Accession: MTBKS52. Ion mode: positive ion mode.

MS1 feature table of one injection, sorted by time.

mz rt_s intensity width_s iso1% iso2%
117.961 708 1.2e1 6 - -
112.966 708 1.0e1 4 - -
126.974 708 5.1e0 8 - -
314.913 708 4.8e0 4 - -
274.861 708 4.1e0 4 - -
489.261 709 1.2e1 4 - -
125.966 709 1.1e1 8 - -
174.958 709 4.1e0 3 - -
303.224 709 3.0e0 4 - -
597.316 709 1.4e1 3 - -
167.974 709 3.5e0 4 - -
143.963 710 3.4e1 23 - -
178.991 710 6.1e0 4 - -
149.028 710 4.1e0 4 - -
157.999 711 1.4e1 5 - -
102.130 711 6.1e0 8 - -
100.953 711 3.0e0 5 - -
130.014 711 1.0e1 3 - -
336.909 712 3.0e0 4 - -
169.977 712 7.1e0 3 - -
110.519 712 5.1e0 5 - -
528.412 713 2.6e1 4 - -
114.973 713 8.3e0 6 - -
279.235 713 1.5e1 5 - -
185.994 713 6.1e0 5 - -
100.965 713 4.1e0 3 - -
257.899 713 3.0e0 4 - -
109.517 714 4.1e0 4 - -
102.505 714 4.1e0 3 - -
180.976 714 3.0e0 3 - -
484.389 714 4.4e1 4 - -
163.989 714 5.1e0 4 - -
410.346 715 3.3e1 4 - -
241.884 715 2.6e1 5 - -
137.963 715 1.1e1 6 - -
101.011 715 7.1e0 9 - -
111.717 715 3.0e0 5 - -
454.377 715 3.6e1 3 - -
223.994 715 2.2e1 9 - -
159.971 715 1.8e1 6 - -
441.367 715 1.4e1 5 - -
410.356 716 3.8e1 6 - -
171.150 716 6.0e0 5 - -
109.027 716 3.0e0 3 - -
573.446 716 1.1e1 6 - -
489.249 716 8.1e0 8 - -
144.980 717 9.7e0 3 - -
110.977 717 4.1e0 5 - -
207.018 717 4.1e0 5 - -
441.362 717 1.7e1 6 - -
167.987 717 3.0e0 4 - -
130.967 718 2.1e1 16 - -
379.310 718 4.6e1 6 - -
396.337 718 4.1e1 3 - -
113.014 718 2.4e1 3 - -
485.383 718 1.8e1 5 28 -
394.333 718 7.1e0 5 - -
184.989 719 4.6e1 15 - -
112.518 719 2.2e1 5 - -
140.962 719 1.8e1 13 - -
352.311 719 1.9e1 4 - -
128.956 720 2.9e1 14 - -
112.963 720 1.2e1 4 - -
102.127 720 7.3e0 5 - -
140.999 720 2.5e1 19 - -
109.521 720 4.1e0 4 - -
424.362 721 2.6e1 11 - -
423.328 721 2.6e1 7 - -
169.983 721 1.8e1 6 - -
542.425 721 1.2e1 4 - -
411.357 721 1.6e1 8 - -
137.966 721 1.1e1 6 - -
171.995 721 8.1e0 5 - -
142.990 722 1.2e1 4 - -
411.349 722 9.1e0 4 - -
291.255 722 2.6e1 9 - -
113.015 723 2.2e1 9 - -
327.257 723 8.1e0 5 - -
102.132 724 3.0e0 4 - -
402.299 724 2.2e1 10 - -
415.300 724 2.1e1 3 - -
163.994 724 7.1e0 4 - -
140.994 725 2.4e1 6 - -
159.967 725 1.3e1 7 - -
314.243 725 5.1e0 4 - -
441.368 725 1.4e1 4 - -
528.424 726 2.7e1 5 - -
313.247 726 2.6e1 6 - -
242.888 726 1.1e1 5 - -
125.967 726 8.3e0 3 - -
111.522 727 4.1e1 26 - -
241.885 727 2.4e1 5 - -
117.965 727 1.1e1 4 - -
542.423 727 1.0e1 3 - -
143.961 727 3.8e1 14 - -
410.346 727 3.5e1 4 - -
489.353 727 1.5e1 5 - -
112.516 728 1.7e1 3 - -
114.017 728 9.1e0 4 - -
182.189 728 3.0e0 5 - -
141.001 729 2.1e1 7 - -
468.390 729 1.4e1 7 - -
522.364 729 3.7e1 8 - -
182.968 729 3.5e1 7 - -
111.519 729 3.1e1 6 - -
142.984 729 1.8e1 4 - -
101.510 729 8.1e0 6 - -
102.511 729 7.1e0 4 - -
100.014 730 1.3e1 24 - -
125.967 730 1.0e1 5 - -
366.325 730 4.2e1 10 - -
380.333 730 4.2e1 5 - -
305.275 730 1.0e1 6 - -
130.009 730 8.2e0 5 - -
102.129 730 5.1e0 3 - -
440.359 731 4.1e1 6 - -
415.313 731 2.6e1 7 - -
336.303 731 2.5e1 5 - -
169.979 731 6.1e0 4 - -
156.989 731 2.0e1 4 - -
183.959 731 6.1e0 6 - -
441.382 732 1.5e1 4 - -
158.004 732 1.5e1 3 - -
357.269 732 4.0e1 3 - -
140.997 733 2.6e1 9 - -
223.990 733 2.1e1 8 - -
101.013 733 5.1e0 3 - -
149.968 733 4.8e0 5 - -
327.259 734 9.7e0 4 - -
449.289 734 7.1e0 4 - -
427.291 734 3.0e0 4 - -
100.013 734 1.7e1 13 - -
372.287 734 7.1e0 4 - -
151.989 734 5.6e0 5 - -
113.090 734 3.0e0 4 - -
130.967 735 1.8e1 10 - -
277.183 735 1.5e1 5 - -
114.019 735 7.6e0 2 - -
109.525 735 4.1e0 7 - -
108.965 735 7.1e0 5 - -
110.967 735 4.1e0 4 - -
165.989 736 2.6e1 10 - -
101.508 736 1.0e1 4 - -
243.885 737 2.0e1 8 - -
277.189 737 1.1e1 4 - -
163.999 737 3.0e0 8 - -
139.027 737 4.1e0 6 - -
128.955 738 2.4e1 7 - -
321.195 738 4.1e0 4 - -
415.309 738 1.5e1 4 - -
125.964 738 1.3e1 8 - -
169.975 738 8.1e0 6 - -
286.892 738 4.1e0 6 - -
149.026 738 3.0e0 2 - -
371.281 739 1.6e1 4 - -
100.947 739 5.1e0 3 - -
155.966 739 4.6e0 6 - -
110.019 739 4.3e1 72 - -
112.515 739 2.0e1 10 - -
114.016 739 7.7e0 6 - -
159.961 739 7.1e0 5 - -
579.298 739 6.1e0 6 - -
171.159 739 3.0e0 4 - -
142.990 740 1.4e1 6 - -
138.978 740 8.4e0 4 - -
130.007 740 5.1e0 9 - -
241.892 740 2.8e1 10 - -
224.984 740 6.1e0 6 - -
147.940 740 3.0e0 4 - -
241.888 741 2.9e1 10 - -
126.974 741 7.1e0 5 - -
526.447 741 3.0e0 3 - -
186.972 742 4.2e1 4 - -
115.965 742 2.7e1 18 - -
433.234 742 4.1e0 4 - -
108.517 742 3.0e0 7 - -
125.968 743 1.1e1 8 - -
109.517 743 6.1e0 4 - -
102.034 743 5.1e0 4 - -
557.461 743 7.1e0 3 - -
102.503 743 3.0e0 4 - -
223.987 744 1.9e1 4 - -
169.982 744 1.0e1 3 - -
389.832 744 6.1e0 5 - -
243.886 745 1.7e1 7 - -
141.961 745 4.6e1 3 - -
140.999 745 2.6e1 11 - -
166.988 745 7.1e0 6 - -
112.519 746 2.7e1 18 - -
117.960 746 1.1e1 4 - -
153.977 746 1.0e1 3 - -
121.959 746 3.0e0 3 - -
113.019 747 2.5e1 8 - -
125.962 747 7.6e0 6 - -
100.963 747 5.1e0 4 - -
480.300 747 5.1e0 4 - -
284.907 747 1.0e1 6 - -
254.912 747 5.1e0 5 - -
154.970 748 3.2e1 3 - -
415.305 748 6.1e0 8 - -
